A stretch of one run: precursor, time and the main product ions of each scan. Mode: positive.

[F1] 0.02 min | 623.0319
331.953[152]; 351.961[90]; 373.961[65]; 393.970[234]; 413.976[148]; 415.975[160]; 455.989[176]; 457.982[65]; 475.992[235]; 477.991[377]; 540.007[985]; 541.015[106]; 558.017[347]; 623.032[999]

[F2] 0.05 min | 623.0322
331.954[134]; 351.960[90]; 353.956[70]; 393.970[221]; 413.974[166]; 415.972[149]; 455.985[212]; 457.983[69]; 475.994[227]; 477.987[411]; 540.007[999]; 541.013[151]; 558.019[348]; 623.034[993]

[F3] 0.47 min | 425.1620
115.058[51]; 152.058[71]; 168.935[49]; 185.104[58]; 203.053[366]; 241.948[48]; 245.037[99]; 245.099[999]; 246.101[108]; 247.980[48]; 263.113[70]; 264.022[48]

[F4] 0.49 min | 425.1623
152.040[59]; 156.099[82]; 194.022[64]; 198.967[55]; 201.069[82]; 203.022[76]; 203.052[288]; 205.067[174]; 207.007[71]; 245.097[999]; 246.103[197]; 280.084[74]; 359.024[66]; 365.100[57]

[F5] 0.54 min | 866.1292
112.054[74]; 175.069[49]; 187.062[44]; 245.056[78]; 245.098[999]; 246.099[131]; 261.075[44]; 329.046[44]; 358.060[44]; 402.896[54]; 643.946[44]; 644.004[325]

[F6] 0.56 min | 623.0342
289.942[68]; 331.952[134]; 351.960[91]; 393.971[208]; 413.978[160]; 415.972[135]; 455.986[186]; 475.999[193]; 477.990[381]; 478.990[66]; 540.007[999]; 541.009[126]; 558.017[305]; 623.034[927]

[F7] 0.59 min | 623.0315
331.954[129]; 351.959[79]; 353.956[84]; 393.969[261]; 413.975[152]; 415.973[207]; 455.984[186]; 457.985[75]; 475.996[222]; 477.992[386]; 540.006[999]; 541.008[111]; 558.019[311]; 623.034[856]

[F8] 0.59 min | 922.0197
175.049[37]; 203.052[46]; 245.094[120]; 344.943[37]; 531.987[36]; 789.964[51]; 922.017[999]

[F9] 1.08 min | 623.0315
289.941[73]; 331.955[124]; 351.958[80]; 393.971[259]; 413.977[172]; 415.974[174]; 455.986[204]; 457.980[62]; 475.993[240]; 477.987[435]; 540.005[999]; 540.999[120]; 558.019[369]; 623.031[968]

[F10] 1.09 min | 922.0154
301.127[39]; 622.020[30]; 630.332[30]; 922.017[999]

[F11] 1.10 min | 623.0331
289.941[89]; 331.953[132]; 351.958[90]; 393.970[259]; 413.975[179]; 415.971[131]; 455.988[245]; 457.982[74]; 475.994[256]; 477.989[418]; 540.005[999]; 541.011[129]; 558.017[388]; 623.032[962]

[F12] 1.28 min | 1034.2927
301.136[71]; 302.147[81]; 347.209[59]; 413.183[155]; 413.261[999]; 414.276[360]; 454.290[48]; 644.016[49]

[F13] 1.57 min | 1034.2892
295.099[52]; 301.133[113]; 413.148[165]; 413.265[999]; 414.271[320]; 415.253[66]; 421.245[84]; 454.291[82]; 715.953[53]; 832.209[63]

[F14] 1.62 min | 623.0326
289.942[93]; 290.925[67]; 331.954[124]; 351.959[98]; 393.970[214]; 413.977[146]; 415.971[147]; 455.987[255]; 475.994[258]; 477.990[410]; 540.005[999]; 541.011[135]; 558.017[324]; 623.031[923]

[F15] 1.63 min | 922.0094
115.039[36]; 215.972[40]; 301.134[34]; 354.919[39]; 530.021[35]; 772.982[40]; 789.995[69]; 790.980[42]; 922.007[999]

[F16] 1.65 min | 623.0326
289.942[85]; 331.952[110]; 351.961[105]; 353.954[66]; 393.967[238]; 413.978[188]; 415.971[151]; 455.985[186]; 475.993[218]; 477.989[388]; 540.007[999]; 541.005[157]; 558.017[364]; 623.033[847]

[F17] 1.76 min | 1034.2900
301.135[122]; 413.211[66]; 413.265[999]; 414.262[291]; 643.993[89]; 723.633[52]

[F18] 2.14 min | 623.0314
289.943[84]; 331.953[127]; 351.960[88]; 393.971[243]; 413.976[148]; 415.969[160]; 455.986[195]; 457.986[72]; 475.993[270]; 477.988[408]; 540.006[999]; 541.005[121]; 558.017[356]; 623.031[956]

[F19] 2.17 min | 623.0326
289.943[96]; 331.953[133]; 351.958[84]; 393.969[249]; 413.978[139]; 415.975[149]; 455.987[232]; 457.986[75]; 475.993[264]; 477.988[416]; 540.006[999]; 541.010[112]; 558.017[323]; 623.033[866]

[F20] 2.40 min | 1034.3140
301.140[91]; 406.956[42]; 413.197[155]; 413.265[999]; 414.270[322]; 415.187[48]; 415.262[51]; 788.431[53]

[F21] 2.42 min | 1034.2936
301.136[172]; 413.147[102]; 413.267[999]; 414.262[246]; 622.034[58]; 644.008[53]

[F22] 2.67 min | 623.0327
289.943[109]; 331.956[114]; 351.957[86]; 393.970[245]; 413.977[146]; 415.971[167]; 455.987[217]; 457.983[68]; 475.996[266]; 477.990[396]; 540.007[999]; 541.009[127]; 558.016[314]; 623.033[937]

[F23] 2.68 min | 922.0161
301.071[999]; 302.077[146]; 303.066[68]; 644.023[43]; 922.016[514]

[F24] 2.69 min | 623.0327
289.945[77]; 331.955[177]; 351.958[107]; 393.969[220]; 413.975[153]; 415.972[153]; 455.989[225]; 457.984[76]; 475.992[207]; 477.990[439]; 540.007[999]; 541.007[102]; 558.018[365]; 623.032[872]

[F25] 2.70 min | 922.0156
279.073[35]; 301.072[853]; 301.981[44]; 302.057[71]; 342.099[59]; 789.988[60]; 922.014[999]

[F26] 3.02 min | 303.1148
122.065[43]; 156.085[53]; 159.096[44]; 183.021[54]; 185.108[51]; 199.052[149]; 201.051[51]; 211.085[75]; 212.101[54]; 229.098[61]; 241.078[41]; 259.120[73]; 283.108[70]; 303.114[999]

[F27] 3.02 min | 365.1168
126.021[160]; 160.040[147]; 204.035[97]; 259.122[232]; 275.123[290]; 276.130[99]; 289.103[165]; 293.098[80]; 317.092[190]; 335.104[201]; 341.238[78]; 347.048[97]; 363.138[103]; 365.112[999]

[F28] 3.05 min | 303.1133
156.085[29]; 158.104[31]; 163.040[36]; 199.057[108]; 223.116[31]; 229.081[65]; 231.085[43]; 231.120[32]; 243.111[32]; 259.142[29]; 260.102[28]; 276.032[46]; 277.117[31]; 303.114[999]

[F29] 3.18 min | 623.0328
289.942[66]; 331.951[114]; 351.958[80]; 393.969[175]; 413.975[141]; 415.975[146]; 455.986[199]; 457.986[60]; 475.992[204]; 477.990[391]; 540.005[999]; 541.009[134]; 558.018[328]; 623.033[895]

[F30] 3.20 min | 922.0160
293.976[44]; 297.110[31]; 301.139[40]; 319.990[36]; 456.105[31]; 565.936[48]; 922.016[999]

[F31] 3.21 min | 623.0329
289.941[91]; 331.953[148]; 351.960[97]; 353.955[68]; 393.970[222]; 413.972[148]; 415.972[159]; 455.986[185]; 475.992[228]; 477.988[417]; 540.006[999]; 541.007[139]; 558.014[375]; 623.032[958]

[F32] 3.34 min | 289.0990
170.070[52]; 188.038[48]; 188.068[168]; 190.068[58]; 192.041[52]; 193.009[46]; 194.938[45]; 197.106[54]; 202.051[47]; 215.072[62]; 217.078[63]; 250.155[45]; 281.005[52]; 289.099[999]

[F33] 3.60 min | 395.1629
149.022[79]; 200.104[77]; 205.076[76]; 220.101[86]; 221.111[502]; 222.113[79]; 246.086[77]; 287.118[78]; 317.129[108]; 345.130[86]; 363.138[893]; 364.139[186]; 365.140[116]; 395.161[999]

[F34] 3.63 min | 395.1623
132.051[54]; 149.020[52]; 200.112[60]; 218.116[61]; 221.110[593]; 222.113[88]; 246.112[54]; 287.118[85]; 345.126[77]; 363.137[765]; 364.141[170]; 365.130[76]; 377.158[63]; 395.162[999]

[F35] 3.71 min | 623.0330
331.953[129]; 333.950[68]; 351.961[102]; 393.973[318]; 395.966[71]; 413.980[202]; 415.972[178]; 455.988[231]; 475.993[219]; 477.989[461]; 540.006[989]; 541.007[141]; 558.016[371]; 623.033[999]

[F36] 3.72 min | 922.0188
299.095[49]; 301.137[45]; 302.102[40]; 336.169[38]; 413.268[42]; 435.198[38]; 789.988[46]; 922.012[999]

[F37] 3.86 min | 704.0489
184.071[111]; 313.108[59]; 333.212[60]; 413.256[148]; 414.263[62]; 523.278[56]; 524.213[77]; 556.271[65]; 644.015[999]; 644.969[87]; 645.037[87]; 646.042[62]; 667.275[61]; 700.267[53]

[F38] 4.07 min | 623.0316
289.942[72]; 331.954[109]; 351.956[94]; 393.969[209]; 413.976[126]; 415.975[145]; 455.985[179]; 457.984[62]; 475.995[224]; 477.989[382]; 540.006[999]; 541.010[126]; 558.016[303]; 623.032[915]

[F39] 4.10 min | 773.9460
337.251[144]; 462.265[999]; 463.269[289]; 464.268[88]; 480.276[433]; 481.279[121]; 498.286[290]; 499.290[84]; 516.297[107]

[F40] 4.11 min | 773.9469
337.251[156]; 462.266[999]; 463.270[297]; 464.267[86]; 480.276[423]; 481.280[121]; 498.287[275]; 499.291[82]; 516.297[99]

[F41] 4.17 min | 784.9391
337.250[122]; 413.265[78]; 462.266[878]; 463.270[288]; 464.269[85]; 480.276[322]; 481.278[92]; 498.288[222]; 499.287[70]; 502.257[99]; 520.272[218]; 538.279[999]; 539.283[306]; 540.281[101]

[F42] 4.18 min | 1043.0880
462.267[660]; 463.270[211]; 480.277[588]; 481.280[190]; 498.287[718]; 499.292[201]; 516.299[382]; 517.299[119]; 538.280[999]; 539.283[277]; 540.281[118]; 1031.596[465]; 1032.602[272]; 1033.608[125]

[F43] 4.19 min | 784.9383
337.252[173]; 413.264[103]; 462.266[917]; 463.270[279]; 464.267[85]; 480.276[340]; 481.279[97]; 498.288[184]; 502.262[95]; 516.295[83]; 520.268[204]; 538.279[999]; 539.281[277]; 540.285[113]

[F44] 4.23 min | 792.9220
337.253[201]; 338.255[57]; 462.266[999]; 463.270[305]; 464.267[80]; 480.277[349]; 481.276[116]; 498.286[154]; 500.218[58]; 516.302[54]; 538.280[205]; 539.289[53]; 554.242[53]; 560.264[59]

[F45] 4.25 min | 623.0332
289.942[71]; 331.953[115]; 351.959[106]; 393.970[221]; 413.976[166]; 415.972[137]; 455.987[188]; 457.985[77]; 475.992[229]; 477.989[385]; 540.006[999]; 541.009[121]; 558.018[339]; 623.032[980]

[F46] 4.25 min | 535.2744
148.003[274]; 319.239[98]; 337.250[332]; 338.256[106]; 395.252[173]; 413.261[175]; 462.266[999]; 463.269[292]; 464.267[106]; 480.280[121]; 484.247[270]; 500.215[124]; 502.258[245]; 520.268[160]

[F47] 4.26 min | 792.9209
337.252[210]; 462.265[999]; 463.269[287]; 464.273[77]; 480.279[320]; 481.283[78]; 498.286[170]; 500.210[83]; 516.304[60]; 520.271[85]; 538.280[400]; 539.282[111]; 554.243[80]; 560.264[97]

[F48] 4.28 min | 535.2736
148.005[419]; 319.237[106]; 337.251[415]; 338.253[112]; 395.254[197]; 413.265[254]; 462.267[999]; 463.270[347]; 464.266[100]; 480.277[114]; 484.248[393]; 500.210[119]; 502.258[293]; 520.270[198]

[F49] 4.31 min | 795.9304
337.252[214]; 462.265[999]; 463.269[320]; 464.265[123]; 480.280[288]; 481.282[113]; 498.284[148]; 499.297[83]; 516.294[96]; 520.268[212]; 538.280[989]; 539.286[312]; 554.253[86]; 560.257[192]

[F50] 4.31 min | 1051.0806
462.266[246]; 463.271[94]; 480.277[214]; 481.276[69]; 498.287[270]; 499.285[80]; 516.296[177]; 517.298[55]; 520.280[57]; 538.280[999]; 539.284[201]; 540.285[63]; 1031.604[95]; 1032.603[82]

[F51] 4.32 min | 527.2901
126.023[173]; 148.006[487]; 319.211[140]; 319.243[206]; 337.255[364]; 395.255[325]; 413.264[351]; 462.268[999]; 463.268[259]; 480.276[187]; 484.250[363]; 485.247[148]; 502.258[373]; 520.271[252]

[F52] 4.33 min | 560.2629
149.134[21]; 319.229[18]; 337.249[73]; 338.246[20]; 506.218[23]; 516.180[21]; 522.230[21]; 524.234[51]; 525.257[18]; 554.241[50]; 555.246[43]; 556.244[18]; 558.235[61]; 560.263[999]

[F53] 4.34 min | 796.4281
337.254[136]; 462.265[702]; 463.268[234]; 464.272[135]; 480.280[297]; 498.283[130]; 500.211[118]; 502.246[131]; 516.302[91]; 520.268[173]; 521.269[99]; 538.280[999]; 539.266[210]; 560.265[226]

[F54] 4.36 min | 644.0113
227.184[61]; 229.160[48]; 301.139[52]; 413.265[60]; 462.266[68]; 465.288[90]; 466.282[57]; 536.230[57]; 554.118[51]; 554.160[121]; 554.244[999]; 555.229[145]; 556.252[61]; 572.266[81]

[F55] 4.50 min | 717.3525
457.327[51]; 475.346[106]; 601.379[69]; 619.328[54]; 619.377[97]; 620.401[60]; 637.395[999]; 638.394[291]; 639.403[98]

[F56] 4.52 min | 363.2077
154.123[10]; 183.041[8]; 206.065[10]; 221.112[22]; 228.175[9]; 245.068[8]; 245.110[38]; 246.113[12]; 263.121[104]; 264.121[8]; 265.121[9]; 345.200[22]; 346.199[8]; 363.208[999]

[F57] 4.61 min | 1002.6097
464.281[999]; 465.284[318]; 466.282[91]; 482.292[140]; 483.294[45]

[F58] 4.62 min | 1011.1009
462.266[83]; 464.281[999]; 465.284[298]; 466.284[106]; 480.274[64]; 482.291[440]; 483.297[126]; 498.287[61]; 500.306[143]; 504.272[87]; 522.287[919]; 523.288[280]; 524.285[105]; 999.606[90]

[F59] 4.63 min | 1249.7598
464.281[999]; 465.285[314]; 466.283[114]; 482.293[806]; 483.296[249]; 484.292[77]; 500.304[438]; 501.304[146]; 981.592[53]; 999.603[644]; 1000.608[420]; 1001.611[203]; 1002.600[52]

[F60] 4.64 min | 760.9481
184.073[117]; 464.282[999]; 465.284[273]; 466.284[81]; 482.294[125]; 483.292[41]; 486.264[228]; 487.269[66]; 504.275[261]; 505.279[69]; 522.283[542]; 523.291[184]; 524.292[67]

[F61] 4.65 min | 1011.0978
462.267[84]; 464.280[999]; 465.286[311]; 466.285[101]; 480.278[81]; 482.292[451]; 483.298[117]; 498.286[67]; 500.303[179]; 504.279[86]; 522.285[869]; 523.286[277]; 524.292[109]; 999.597[91]

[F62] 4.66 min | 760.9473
184.073[140]; 339.266[44]; 462.266[49]; 464.281[999]; 465.282[299]; 466.287[93]; 482.290[147]; 486.264[266]; 487.272[90]; 504.274[283]; 505.278[76]; 522.284[604]; 523.290[187]; 524.283[56]

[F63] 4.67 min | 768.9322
339.257[46]; 462.273[51]; 464.281[999]; 465.286[306]; 466.283[129]; 482.288[94]; 486.264[133]; 487.263[48]; 502.230[59]; 504.271[164]; 505.281[44]; 522.283[443]; 523.286[100]

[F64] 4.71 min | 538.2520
145.094[14]; 148.006[81]; 359.207[13]; 395.256[27]; 413.277[34]; 484.251[45]; 502.173[40]; 502.228[100]; 503.256[35]; 520.145[27]; 520.240[223]; 521.241[83]; 522.240[28]; 538.249[999]

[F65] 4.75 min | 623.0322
289.947[60]; 331.957[152]; 351.962[63]; 393.972[220]; 413.976[143]; 415.969[133]; 455.987[192]; 457.978[78]; 475.997[225]; 477.990[422]; 540.007[999]; 541.007[154]; 558.017[317]; 623.032[955]

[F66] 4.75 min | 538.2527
148.000[217]; 395.258[66]; 396.256[41]; 413.261[113]; 459.308[58]; 484.237[88]; 485.257[46]; 502.220[92]; 502.259[68]; 503.246[45]; 520.241[216]; 521.241[71]; 522.235[44]; 538.250[999]

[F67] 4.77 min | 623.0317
289.942[80]; 331.949[119]; 351.959[112]; 353.954[71]; 393.969[249]; 413.975[114]; 415.971[127]; 455.990[233]; 475.993[239]; 477.990[479]; 540.006[999]; 541.004[122]; 558.017[376]; 623.033[942]

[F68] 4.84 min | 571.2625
184.074[21]; 253.199[30]; 439.324[29]; 457.259[20]; 457.317[40]; 458.327[23]; 473.267[25]; 475.345[206]; 476.344[53]; 502.294[29]; 535.233[36]; 553.251[154]; 554.248[53]; 571.262[999]

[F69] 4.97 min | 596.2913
138.055[29]; 148.000[26]; 205.204[25]; 209.056[27]; 241.204[27]; 539.281[25]; 542.275[37]; 560.257[41]; 578.284[188]; 579.290[50]; 580.165[29]; 580.302[25]; 594.288[103]; 596.291[999]

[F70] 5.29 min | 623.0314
289.944[65]; 331.953[123]; 351.960[81]; 353.954[62]; 393.968[236]; 413.978[159]; 415.974[158]; 455.989[192]; 475.991[209]; 477.987[294]; 540.007[999]; 541.003[89]; 558.019[308]; 623.031[788]

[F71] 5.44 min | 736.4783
184.072[190]; 437.189[999]; 438.197[330]

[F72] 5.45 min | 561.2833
109.102[50]; 141.016[54]; 142.938[999]; 148.005[99]; 160.954[90]; 161.129[44]; 173.125[61]; 204.127[42]; 215.180[46]; 441.313[84]; 442.329[61]; 499.340[41]; 528.312[124]; 561.281[394]

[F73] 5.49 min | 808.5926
142.931[75]; 146.981[583]; 164.994[73]; 184.074[999]; 185.073[105]; 465.232[79]; 603.541[216]; 625.510[266]; 626.531[206]; 627.517[76]; 749.468[195]; 749.526[152]; 750.514[93]; 808.591[170]

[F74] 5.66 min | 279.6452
104.110[169]; 124.999[319]; 149.000[75]; 149.016[153]; 171.119[79]; 181.025[219]; 184.074[999]; 185.074[117]; 190.968[71]; 198.971[75]; 216.981[172]; 224.081[75]; 240.102[566]; 258.047[80]

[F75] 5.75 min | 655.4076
104.109[54]; 184.079[188]; 199.150[59]; 215.177[85]; 227.179[94]; 255.210[56]; 407.325[79]; 425.340[999]; 426.342[247]; 443.345[173]; 444.346[112]; 479.193[52]; 483.221[100]; 542.321[66]

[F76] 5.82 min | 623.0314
289.946[77]; 331.952[139]; 351.957[76]; 353.956[67]; 393.970[187]; 413.979[130]; 415.972[145]; 455.989[156]; 475.996[228]; 477.989[390]; 540.006[999]; 541.005[119]; 558.019[314]; 623.031[831]

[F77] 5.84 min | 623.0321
184.075[66]; 289.940[60]; 331.942[92]; 393.971[259]; 413.973[98]; 415.970[168]; 455.988[195]; 457.981[62]; 475.995[209]; 477.987[354]; 540.006[823]; 541.007[125]; 558.016[346]; 623.031[999]

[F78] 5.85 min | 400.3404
129.080[129]; 144.100[339]; 145.089[89]; 173.126[91]; 184.077[107]; 239.175[76]; 239.237[192]; 296.285[70]; 339.210[127]; 341.225[114]; 341.268[293]; 342.270[156]; 357.225[112]; 400.335[999]

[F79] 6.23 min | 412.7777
123.112[72]; 125.001[133]; 163.017[130]; 184.074[115]; 187.149[91]; 301.134[155]; 319.193[219]; 337.206[999]; 338.206[215]; 339.218[72]; 339.269[87]; 355.212[76]; 359.250[180]; 397.305[349]

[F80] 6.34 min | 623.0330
125.993[58]; 184.073[390]; 331.957[103]; 351.961[101]; 393.970[233]; 413.977[148]; 415.972[177]; 455.988[181]; 475.996[194]; 477.988[383]; 540.006[999]; 541.003[165]; 558.014[290]; 623.032[856]

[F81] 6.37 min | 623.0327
184.073[373]; 331.951[152]; 351.958[152]; 393.973[254]; 413.974[159]; 415.973[166]; 455.989[198]; 475.992[228]; 477.987[333]; 478.976[87]; 540.005[999]; 541.000[93]; 558.015[379]; 623.034[953]

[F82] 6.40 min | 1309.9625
104.107[206]; 184.074[999]; 524.373[575]; 525.355[106]; 546.352[274]; 547.353[108]; 782.545[111]; 782.561[130]; 783.567[175]; 786.507[66]; 786.601[459]; 787.598[204]; 808.579[102]; 1309.978[180]

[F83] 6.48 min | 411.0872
125.000[99]; 163.018[134]; 181.024[80]; 184.072[164]; 216.974[112]; 319.194[211]; 337.201[999]; 338.204[163]; 339.221[101]; 355.216[126]; 356.221[62]; 357.229[58]; 359.225[133]; 360.215[66]

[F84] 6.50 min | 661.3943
104.111[73]; 140.064[64]; 184.032[62]; 184.074[999]; 185.078[91]; 465.243[61]; 485.270[59]; 485.360[744]; 486.292[89]; 486.358[251]; 487.336[72]; 544.267[61]; 623.341[60]; 661.401[100]

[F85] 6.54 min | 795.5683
146.982[95]; 184.074[999]; 185.065[43]; 599.496[49]; 625.505[96]; 749.502[92]; 750.513[69]; 782.557[104]; 783.567[43]; 786.542[51]; 786.593[95]; 787.602[62]

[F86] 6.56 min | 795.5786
146.980[146]; 184.072[999]; 185.074[54]; 599.488[51]; 625.522[103]; 626.535[41]; 749.503[75]; 782.552[117]; 783.569[55]; 786.579[67]; 787.590[45]

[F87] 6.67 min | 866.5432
146.982[300]; 184.074[999]; 185.076[126]; 506.369[78]; 603.534[61]; 604.520[72]; 625.503[138]; 626.520[66]; 749.491[110]; 750.500[77]; 782.546[73]; 808.577[389]; 809.584[148]; 866.547[70]

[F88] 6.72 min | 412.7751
124.996[92]; 163.015[190]; 181.025[83]; 184.072[216]; 189.022[66]; 301.139[142]; 319.192[140]; 337.200[999]; 338.204[262]; 339.213[132]; 341.224[94]; 355.206[91]; 356.227[58]; 360.223[77]

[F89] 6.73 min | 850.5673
146.984[210]; 184.074[999]; 185.071[53]; 502.290[52]; 506.365[54]; 599.500[90]; 600.503[50]; 721.484[49]; 723.408[44]; 723.495[61]; 771.497[56]; 782.582[237]; 783.561[77]; 808.591[62]

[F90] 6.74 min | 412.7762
163.021[105]; 181.028[41]; 184.077[114]; 301.138[66]; 319.198[175]; 320.197[44]; 337.204[999]; 338.198[114]; 339.213[129]; 341.236[63]; 355.216[86]; 359.248[111]

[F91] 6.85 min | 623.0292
165.090[999]; 166.093[85]; 184.076[101]; 331.955[119]; 393.964[164]; 413.976[112]; 415.971[118]; 455.987[132]; 476.000[196]; 477.991[265]; 540.004[739]; 541.002[113]; 558.008[234]; 623.032[847]

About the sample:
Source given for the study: animalia
MS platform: maXis
Preparation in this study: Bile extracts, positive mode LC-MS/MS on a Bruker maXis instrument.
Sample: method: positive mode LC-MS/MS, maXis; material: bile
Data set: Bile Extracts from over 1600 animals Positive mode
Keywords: Bile Acids, Animals, Bile Salts
